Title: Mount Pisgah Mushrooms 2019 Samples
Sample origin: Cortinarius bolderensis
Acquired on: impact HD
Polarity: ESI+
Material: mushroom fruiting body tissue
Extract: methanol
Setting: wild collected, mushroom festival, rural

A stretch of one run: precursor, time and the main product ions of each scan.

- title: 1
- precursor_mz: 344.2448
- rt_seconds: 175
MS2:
231.1544 ... 15
229.1028 ... 5
213.1430 ... 7
186.1494 ... 8
185.1454 ... 91
173.1078 ... 5
170.0602 ... 4
146.0947 ... 5
141.1038 ... 23
132.0779 ... 10
109.0751 ... 5
87.0704 ... 5
86.0670 ... 100
72.0493 ... 28

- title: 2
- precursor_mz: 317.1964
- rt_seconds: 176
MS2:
178.0511 ... 5
170.0400 ... 3
160.0730 ... 2
159.0993 ... 6
159.0700 ... 17
158.0959 ... 100
144.0579 ... 6
142.0427 ... 2
132.0567 ... 7
130.0398 ... 3
110.0450 ... 3
102.0275 ... 3
98.0683 ... 15
90.0261 ... 5

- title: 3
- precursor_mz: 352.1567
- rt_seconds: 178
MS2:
205.0799 ... 6
189.0541 ... 6
188.0518 ... 43
159.0691 ... 5
158.0954 ... 16
157.1124 ... 11
146.0373 ... 14
142.0267 ... 29
132.0778 ... 6
121.0586 ... 8
120.0553 ... 100
103.0269 ... 7
98.0684 ... 8
86.0666 ... 17

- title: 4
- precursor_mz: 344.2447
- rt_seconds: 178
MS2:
342.1638 ... 29
330.0995 ... 50
243.1546 ... 65
229.1043 ... 39
202.1181 ... 31
197.0854 ... 34
185.1456 ... 29
172.1131 ... 31
129.0785 ... 39
120.0551 ... 38
110.0452 ... 30
86.0668 ... 100
84.0512 ... 36
70.0328 ... 59

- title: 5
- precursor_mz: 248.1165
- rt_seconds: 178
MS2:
202.1153 ... 6
161.0770 ... 8
160.0652 ... 10
159.0620 ... 100
146.0488 ... 6
127.0863 ... 7
122.0018 ... 4
109.0741 ... 15
107.0581 ... 3
104.9732 ... 3
97.0733 ... 4
88.9764 ... 13
75.9904 ... 4
67.0219 ... 3

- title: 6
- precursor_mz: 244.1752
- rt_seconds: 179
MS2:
214.1151 ... 4
198.1677 ... 5
159.0611 ... 8
131.0641 ... 5
130.0620 ... 39
103.0666 ... 3
102.0635 ... 54
88.9762 ... 5
86.0668 ... 18
85.0547 ... 6
84.0510 ... 100
82.0348 ... 3
72.0494 ... 5
70.0327 ... 3

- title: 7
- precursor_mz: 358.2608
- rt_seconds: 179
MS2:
356.1759 ... 7
245.1721 ... 6
242.0743 ... 10
199.1624 ... 34
197.0746 ... 7
186.1090 ... 7
143.0281 ... 7
142.0267 ... 15
130.0251 ... 5
120.0547 ... 7
110.0437 ... 5
87.0708 ... 6
86.0668 ... 100
84.0501 ... 5

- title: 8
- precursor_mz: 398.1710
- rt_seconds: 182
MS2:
398.1711 ... 100
396.1982 ... 10
256.1758 ... 6
237.1087 ... 8
236.1337 ... 12
221.0986 ... 14
200.0353 ... 11
142.0990 ... 19
142.0626 ... 6
136.0385 ... 6
128.0822 ... 7
120.0552 ... 11
110.0455 ... 6
86.0663 ... 10

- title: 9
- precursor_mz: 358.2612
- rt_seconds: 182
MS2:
356.1795 ... 3
245.1710 ... 14
227.1599 ... 5
216.1072 ... 3
202.0885 ... 3
200.1655 ... 6
199.1618 ... 48
143.0288 ... 3
142.0271 ... 8
132.0774 ... 5
130.0604 ... 3
120.0558 ... 4
87.0703 ... 8
86.0669 ... 100

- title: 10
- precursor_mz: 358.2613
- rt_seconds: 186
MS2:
356.1764 ... 4
247.1492 ... 5
245.1713 ... 10
227.1590 ... 4
202.0881 ... 6
199.1624 ... 39
197.1120 ... 4
187.1255 ... 8
170.0402 ... 13
159.0633 ... 4
146.0940 ... 12
132.0780 ... 8
87.0700 ... 6
86.0670 ... 100

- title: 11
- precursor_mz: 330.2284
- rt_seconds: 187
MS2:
284.2086 ... 12
184.0415 ... 19
173.1142 ... 13
172.1127 ... 96
170.1335 ... 34
158.0051 ... 13
157.1118 ... 43
154.0281 ... 46
146.0945 ... 40
136.0156 ... 30
126.0306 ... 18
112.0858 ... 49
108.0174 ... 25
86.0668 ... 100

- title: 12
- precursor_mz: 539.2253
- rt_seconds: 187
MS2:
537.2979 ... 18
537.2630 ... 16
503.2029 ... 23
456.1817 ... 16
455.1799 ... 57
256.0679 ... 15
248.1174 ... 24
238.0558 ... 33
213.1069 ... 25
208.0432 ... 100
188.0179 ... 19
162.0542 ... 43
159.0629 ... 77
120.0559 ... 20

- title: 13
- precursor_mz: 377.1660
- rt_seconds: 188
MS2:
248.1168 ... 4
234.0274 ... 3
202.1077 ... 2
188.0183 ... 8
161.0586 ... 4
160.0653 ... 9
159.0622 ... 100
142.0089 ... 6
130.0254 ... 6
127.0871 ... 15
122.0018 ... 20
109.0744 ... 5
104.9735 ... 3
84.0145 ... 8

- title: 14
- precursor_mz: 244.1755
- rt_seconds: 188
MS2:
242.1610 ... 12
199.1698 ... 10
198.1674 ... 100
182.1344 ... 43
180.1561 ... 6
156.1161 ... 26
145.0784 ... 5
142.0993 ... 37
138.1039 ... 6
131.0619 ... 6
124.0885 ... 9
105.0417 ... 5
95.0564 ... 9
86.0662 ... 8

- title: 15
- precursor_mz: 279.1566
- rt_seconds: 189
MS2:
279.1548 ... 6
277.1796 ... 12
234.1175 ... 11
233.1124 ... 80
191.0631 ... 16
177.0454 ... 19
165.0451 ... 30
136.0386 ... 18
135.0315 ... 9
121.0582 ... 6
120.0552 ... 100
105.0419 ... 9
103.0272 ... 8
91.0255 ... 7

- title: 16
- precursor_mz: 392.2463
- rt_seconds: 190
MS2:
390.2158 ... 10
279.1565 ... 13
233.1490 ... 13
199.1622 ... 56
178.0514 ... 10
174.0735 ... 16
171.0553 ... 8
166.0652 ... 17
158.0052 ... 8
142.0988 ... 38
130.0264 ... 10
121.0585 ... 14
120.0552 ... 96
86.0669 ... 100

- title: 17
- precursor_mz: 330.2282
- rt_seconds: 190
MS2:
328.1806 ... 100
310.1337 ... 61
293.1259 ... 22
292.1216 ... 87
284.1525 ... 24
282.1371 ... 63
184.1500 ... 40
180.0588 ... 21
172.1135 ... 43
170.1329 ... 78
168.0587 ... 22
157.1129 ... 27
112.0852 ... 22
86.0668 ... 51

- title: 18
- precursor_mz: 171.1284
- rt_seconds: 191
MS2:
171.1283 ... 29
156.0681 ... 2
154.0506 ... 1
129.0447 ... 3
128.0351 ... 3
123.0556 ... 1
116.0309 ... 1
115.0296 ... 3
103.9833 ... 2
89.0421 ... 19
83.0558 ... 27
81.0405 ... 2
80.0255 ... 1
72.0129 ... 100

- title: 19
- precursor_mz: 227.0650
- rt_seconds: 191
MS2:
227.0655 ... 3
213.0488 ... 3
200.0518 ... 6
195.0388 ... 2
186.0547 ... 6
185.0518 ... 56
168.0427 ... 9
167.0393 ... 100
141.0295 ... 2
140.0266 ... 16
119.0591 ... 1

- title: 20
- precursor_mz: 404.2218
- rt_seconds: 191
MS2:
404.2278 ... 23
387.2260 ... 27
386.2241 ... 100
338.2225 ... 9
298.1682 ... 33
286.2030 ... 8
268.1913 ... 19
182.0616 ... 9
178.0517 ... 51
170.0755 ... 9
160.0389 ... 14
142.0259 ... 14
136.0524 ... 9
120.0546 ... 13

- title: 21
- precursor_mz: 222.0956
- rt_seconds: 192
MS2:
222.0937 ... 7
150.0051 ... 8
149.0010 ... 100
148.0168 ... 3
146.0370 ... 2
139.0160 ... 3
133.0789 ... 1
122.0049 ... 2
121.0035 ... 24
120.0549 ... 13
119.0591 ... 2
118.0415 ... 1
105.0425 ... 3
65.0070 ... 3

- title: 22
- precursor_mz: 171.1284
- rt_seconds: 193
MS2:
171.1288 ... 15
153.0493 ... 2
133.0042 ... 3
128.0352 ... 2
125.0223 ... 2
115.0293 ... 3
109.0743 ... 3
105.0428 ... 2
91.0268 ... 3
89.0419 ... 17
83.0558 ... 16
81.0412 ... 3
73.0170 ... 5
72.0127 ... 100

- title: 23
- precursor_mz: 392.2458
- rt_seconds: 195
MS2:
390.2021 ... 13
372.1914 ... 8
263.1367 ... 10
236.0770 ... 8
233.1491 ... 15
218.0633 ... 10
178.0519 ... 15
173.0875 ... 8
168.0446 ... 6
137.0227 ... 9
132.0443 ... 11
121.0584 ... 8
120.0552 ... 100
86.0669 ... 27

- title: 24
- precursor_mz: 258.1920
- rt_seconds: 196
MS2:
236.1320 ... 5
212.1829 ... 8
145.0778 ... 3
144.0774 ... 8
135.0902 ... 3
135.0311 ... 11
121.0758 ... 3
119.0597 ... 4
116.0809 ... 12
105.0409 ... 5
98.0675 ... 12
91.0250 ... 3
88.0100 ... 100
86.0674 ... 3

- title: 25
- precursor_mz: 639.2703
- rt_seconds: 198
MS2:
637.3729 ... 21
637.3291 ... 23
637.2661 ... 14
636.3652 ... 27
440.1643 ... 22
439.1592 ... 100
383.1939 ... 25
281.1240 ... 25
275.0673 ... 80
257.0566 ... 56
239.0450 ... 25
177.0121 ... 25
120.0553 ... 17
86.0670 ... 27

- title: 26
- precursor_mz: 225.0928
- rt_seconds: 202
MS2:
206.0726 ... 10
205.0677 ... 60
190.0431 ... 13
178.0746 ... 11
177.0704 ... 100
163.0538 ... 12
162.0459 ... 31
147.0583 ... 12
147.0207 ... 16
146.0497 ... 19
134.0484 ... 11
131.0258 ... 8
121.0405 ... 17
119.0244 ... 9

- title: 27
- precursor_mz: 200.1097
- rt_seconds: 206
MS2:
167.1042 ... 13
166.1015 ... 100
120.0561 ... 12
110.0318 ... 23
109.0255 ... 37
108.0530 ... 12
106.0386 ... 19
95.0568 ... 23
94.0376 ... 16
91.0250 ... 34
82.0349 ... 16
81.0398 ... 15
79.0236 ... 14
72.0133 ... 14

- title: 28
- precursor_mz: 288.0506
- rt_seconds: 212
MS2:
259.0237 ... 1
258.0202 ... 25
257.0262 ... 9
256.0226 ... 100
228.9742 ... 2
214.9750 ... 11
213.9812 ... 3
212.9775 ... 39
210.9616 ... 3
198.9791 ... 5
197.9853 ... 2
196.9816 ... 20
184.9801 ... 1
173.1121 ... 2

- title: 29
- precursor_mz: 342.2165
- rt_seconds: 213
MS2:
327.0408 ... 18
314.0315 ... 39
299.0437 ... 15
271.0464 ... 22
270.0020 ... 8
224.1116 ... 21
212.9789 ... 18
206.0998 ... 10
196.9821 ... 100
184.1499 ... 50
178.1024 ... 16
166.1384 ... 10
96.0165 ... 10
83.0563 ... 8

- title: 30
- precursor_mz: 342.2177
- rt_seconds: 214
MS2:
322.1524 ... 20
314.0319 ... 16
224.1115 ... 42
206.0999 ... 23
196.9823 ... 48
184.1504 ... 100
178.1026 ... 30
166.1382 ... 17
164.0860 ... 19
111.0541 ... 14
110.0697 ... 16
108.0177 ... 27
96.0160 ... 36
83.0558 ... 32

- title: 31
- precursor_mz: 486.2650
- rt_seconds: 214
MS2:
486.2661 ... 13
468.2553 ... 15
368.1624 ... 7
350.1511 ... 22
332.1405 ... 5
291.1833 ... 17
245.1743 ... 9
237.1350 ... 5
179.0543 ... 9
178.0509 ... 100
177.1067 ... 6
165.0705 ... 5
160.0391 ... 17
125.0723 ... 4

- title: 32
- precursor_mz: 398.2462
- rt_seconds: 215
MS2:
363.2074 ... 7
345.1960 ... 3
227.1303 ... 14
226.1275 ... 100
199.1331 ... 3
198.1297 ... 12
191.0902 ... 3
180.1193 ... 18
172.1125 ... 3
156.0437 ... 8
133.0779 ... 3
128.0455 ... 3
109.0743 ... 3
107.0593 ... 3

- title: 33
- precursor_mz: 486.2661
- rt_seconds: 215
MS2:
486.2668 ... 10
469.2574 ... 3
468.2555 ... 11
368.1614 ... 4
351.1538 ... 4
350.1512 ... 19
332.1391 ... 4
291.1831 ... 13
245.1750 ... 8
179.0539 ... 9
178.0510 ... 100
165.0701 ... 5
160.0388 ... 21
142.0262 ... 5

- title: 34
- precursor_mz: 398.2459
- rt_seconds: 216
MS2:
396.2656 ... 15
380.2117 ... 5
285.1575 ... 15
284.1516 ... 47
266.1397 ... 11
236.1319 ... 6
227.1320 ... 13
226.1274 ... 100
198.1297 ... 11
180.1184 ... 23
168.1182 ... 5
156.0442 ... 8
145.0782 ... 6
131.0624 ... 6

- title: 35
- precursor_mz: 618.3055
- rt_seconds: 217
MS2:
471.2485 ... 8
453.2369 ... 15
368.2173 ... 8
308.0797 ... 15
299.1312 ... 17
294.2027 ... 19
293.1995 ... 100
275.1878 ... 12
209.0999 ... 25
179.0282 ... 15
177.0133 ... 10
163.0905 ... 10
162.0007 ... 7
157.0644 ... 6

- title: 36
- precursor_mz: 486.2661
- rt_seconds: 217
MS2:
486.2663 ... 30
468.2567 ... 6
371.1519 ... 7
350.1502 ... 13
309.1954 ... 6
292.1880 ... 8
291.1834 ... 41
273.1720 ... 6
263.1861 ... 7
245.1750 ... 15
179.0540 ... 7
178.0511 ... 100
160.0384 ... 15
125.0706 ... 5

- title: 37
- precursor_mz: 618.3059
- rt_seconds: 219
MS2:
540.0043 ... 11
473.2630 ... 7
471.2484 ... 9
453.2372 ... 14
308.0797 ... 13
299.1311 ... 19
294.2023 ... 19
293.1990 ... 100
275.1875 ... 13
209.0998 ... 32
179.0282 ... 15
177.0130 ... 16
163.0903 ... 15
162.0012 ... 9

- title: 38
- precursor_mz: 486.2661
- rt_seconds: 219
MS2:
486.2670 ... 20
350.1501 ... 10
293.1979 ... 10
292.1889 ... 6
291.1833 ... 26
245.1751 ... 13
209.1020 ... 5
194.0842 ... 6
194.0475 ... 6
179.0538 ... 7
178.0511 ... 100
162.0540 ... 6
160.0387 ... 15
125.0715 ... 5

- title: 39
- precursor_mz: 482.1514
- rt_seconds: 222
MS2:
420.1485 ... 14
410.1624 ... 20
369.1545 ... 11
368.1523 ... 46
274.0939 ... 10
261.0613 ... 10
194.0731 ... 15
190.0786 ... 12
179.0809 ... 11
178.0776 ... 100
178.0518 ... 14
176.0584 ... 11
150.0800 ... 55
95.0320 ... 38

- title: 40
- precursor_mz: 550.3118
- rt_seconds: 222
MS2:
550.3109 ... 25
548.3749 ... 8
548.2961 ... 6
547.2850 ... 8
532.3010 ... 12
493.2720 ... 5
466.2802 ... 14
465.2779 ... 67
449.2811 ... 15
237.1371 ... 5
236.1336 ... 31
185.0576 ... 9
184.0538 ... 100
104.0797 ... 27

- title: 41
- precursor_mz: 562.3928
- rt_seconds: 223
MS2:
560.3426 ... 11
545.1419 ... 9
526.3698 ... 8
513.3590 ... 12
512.3559 ... 34
510.3399 ... 12
494.3453 ... 16
492.3271 ... 8
444.2894 ... 12
390.2407 ... 30
287.0428 ... 9
237.1369 ... 11
236.1341 ... 100
147.0213 ... 29

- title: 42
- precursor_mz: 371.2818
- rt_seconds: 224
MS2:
369.2154 ... 6
258.1747 ... 5
257.1726 ... 25
213.1868 ... 13
212.1833 ... 100
201.1056 ... 23
183.1664 ... 8
155.0954 ... 40
144.0789 ... 11
132.0780 ... 6
127.0975 ... 10
98.0684 ... 68
88.0105 ... 5
86.0666 ... 47

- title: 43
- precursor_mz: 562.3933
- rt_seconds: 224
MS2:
560.3382 ... 9
513.3577 ... 10
512.3553 ... 25
494.3434 ... 13
444.2906 ... 11
428.2502 ... 28
427.2469 ... 100
426.2437 ... 27
410.2380 ... 8
409.2362 ... 43
408.2332 ... 11
390.2412 ... 21
237.1376 ... 7
236.1338 ... 57

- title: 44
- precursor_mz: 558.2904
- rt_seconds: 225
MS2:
558.2903 ... 5
524.3549 ... 2
512.3553 ... 4
510.3379 ... 3
494.3427 ... 2
492.3288 ... 2
428.2520 ... 4
427.2474 ... 29
426.2439 ... 100
409.2360 ... 11
408.2330 ... 40
390.2409 ... 5
380.2362 ... 3
236.1337 ... 19

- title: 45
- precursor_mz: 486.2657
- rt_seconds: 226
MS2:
486.2655 ... 8
472.2869 ... 11
293.1981 ... 15
291.1831 ... 8
275.1872 ... 10
268.1418 ... 6
223.1165 ... 6
179.0533 ... 8
178.0509 ... 100
162.0543 ... 20
160.0387 ... 16
149.0726 ... 6
144.0427 ... 21
125.0707 ... 6

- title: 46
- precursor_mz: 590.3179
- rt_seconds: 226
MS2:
590.3184 ... 25
588.3258 ... 17
587.3377 ... 11
587.2794 ... 12
494.3418 ... 8
459.2751 ... 22
458.2706 ... 100
440.2600 ... 27
426.2505 ... 8
291.1824 ... 8
267.0515 ... 8
236.1335 ... 16
184.0539 ... 13
159.0946 ... 8

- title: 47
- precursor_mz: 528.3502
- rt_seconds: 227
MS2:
528.3506 ... 11
512.3489 ... 5
511.3427 ... 17
510.3392 ... 52
494.3420 ... 2
493.3311 ... 2
492.3282 ... 6
238.1388 ... 2
237.1371 ... 12
236.1337 ... 100
162.0914 ... 2
144.0787 ... 4

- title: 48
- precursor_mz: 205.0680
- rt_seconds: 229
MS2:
205.0678 ... 100
191.0448 ... 14
190.0437 ... 84
189.0334 ... 7
175.0178 ... 10
162.0461 ... 58
161.0383 ... 46
147.0943 ... 8
147.0225 ... 7
119.0590 ... 10
110.9492 ... 11
107.0583 ... 8
93.0409 ... 8
91.0250 ... 13

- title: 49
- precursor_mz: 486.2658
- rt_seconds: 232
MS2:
486.2668 ... 8
291.1817 ... 6
268.1418 ... 11
179.0546 ... 7
178.0509 ... 100
170.0383 ... 6
162.0539 ... 22
160.0390 ... 14
144.0425 ... 26
126.0305 ... 9
125.0710 ... 37
108.0176 ... 8
97.0735 ... 6
96.0158 ... 10

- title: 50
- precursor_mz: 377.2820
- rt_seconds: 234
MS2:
375.2548 ... 38
375.2065 ... 100
357.1950 ... 28
346.1897 ... 34
304.2172 ... 36
240.1456 ... 14
171.0975 ... 16
147.0942 ... 16
145.0792 ... 16
133.0761 ... 16
121.0749 ... 16
119.0590 ... 18
107.0593 ... 13
95.0576 ... 14

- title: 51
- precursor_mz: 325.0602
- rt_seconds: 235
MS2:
325.0604 ... 100
310.0364 ... 5
297.0641 ... 14
283.0429 ... 8
282.0393 ... 55
281.0323 ... 10
267.0149 ... 15
254.0430 ... 7
253.0354 ... 7
252.0266 ... 5
241.0714 ... 10
239.0196 ... 4
226.0466 ... 9
224.0311 ... 4

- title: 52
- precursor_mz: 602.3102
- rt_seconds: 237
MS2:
602.3116 ... 6
527.2759 ... 11
457.2520 ... 8
456.2562 ... 29
455.2527 ... 100
370.2316 ... 6
353.2203 ... 6
352.2221 ... 16
309.1784 ... 7
277.2034 ... 14
273.1116 ... 6
272.1060 ... 17
209.1362 ... 7
170.0796 ... 8

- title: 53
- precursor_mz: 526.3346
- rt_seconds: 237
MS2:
526.3348 ... 35
513.3598 ... 2
512.3548 ... 22
510.3380 ... 2
509.3267 ... 2
508.3228 ... 7
494.3438 ... 13
430.2746 ... 2
390.2400 ... 2
313.1685 ... 3
237.1370 ... 9
236.1337 ... 100
162.0911 ... 2
144.0791 ... 4

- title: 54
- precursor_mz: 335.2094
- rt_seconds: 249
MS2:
335.2084 ... 100
317.1994 ... 54
287.1890 ... 33
269.1747 ... 35
179.0870 ... 37
159.0952 ... 40
149.0732 ... 36
121.0744 ... 50
119.0610 ... 36
107.0590 ... 58
105.0416 ... 37
95.0582 ... 34
93.0420 ... 41
91.0251 ... 39

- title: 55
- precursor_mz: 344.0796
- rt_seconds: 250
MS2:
315.0527 ... 2
314.0499 ... 28
313.0557 ... 12
312.0523 ... 100
268.0419 ... 15
267.0477 ... 7
266.0442 ... 52
214.9770 ... 2
212.9780 ... 7
211.9937 ... 2
198.9788 ... 13
197.9852 ... 4
196.9816 ... 44
72.0491 ... 4

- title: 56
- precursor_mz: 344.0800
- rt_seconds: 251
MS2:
314.0500 ... 26
313.0558 ... 14
312.0522 ... 100
293.1995 ... 2
268.0421 ... 15
267.0469 ... 8
266.0443 ... 58
214.9778 ... 3
212.9773 ... 7
198.9790 ... 14
197.9852 ... 4
196.9815 ... 52
163.0905 ... 2
72.0489 ... 4

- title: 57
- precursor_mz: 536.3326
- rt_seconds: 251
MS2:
536.3317 ... 3
534.3167 ... 4
533.3130 ... 3
519.3240 ... 7
518.3215 ... 19
500.3114 ... 3
449.2836 ... 8
277.2031 ... 2
236.1345 ... 3
185.0571 ... 6
184.0539 ... 100
124.9748 ... 4
104.0798 ... 17
86.0667 ... 4

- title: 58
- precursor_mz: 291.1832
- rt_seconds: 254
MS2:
291.1833 ... 5
272.2447 ... 6
245.1762 ... 8
243.2360 ... 17
242.2329 ... 100
145.0781 ... 6
133.0777 ... 5
119.0603 ... 6
118.0611 ... 8
107.0222 ... 8
105.0429 ... 7
95.0210 ... 6
91.0253 ... 5
88.0462 ... 21

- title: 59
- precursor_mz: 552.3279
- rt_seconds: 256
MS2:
552.3290 ... 5
534.3162 ... 4
518.3211 ... 9
425.2063 ... 6
424.2039 ... 29
406.1929 ... 4
382.2281 ... 3
312.1107 ... 6
299.1013 ... 5
256.0813 ... 5
185.0574 ... 6
184.0540 ... 100
104.0797 ... 28
86.0669 ... 3

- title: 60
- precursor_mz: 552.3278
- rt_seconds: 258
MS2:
552.3277 ... 7
550.3397 ... 5
549.3307 ... 7
518.3215 ... 6
424.2040 ... 14
383.2091 ... 5
312.1096 ... 10
256.0817 ... 10
236.1355 ... 7
185.0568 ... 10
184.0543 ... 100
147.0214 ... 7
104.0798 ... 23
86.0679 ... 5
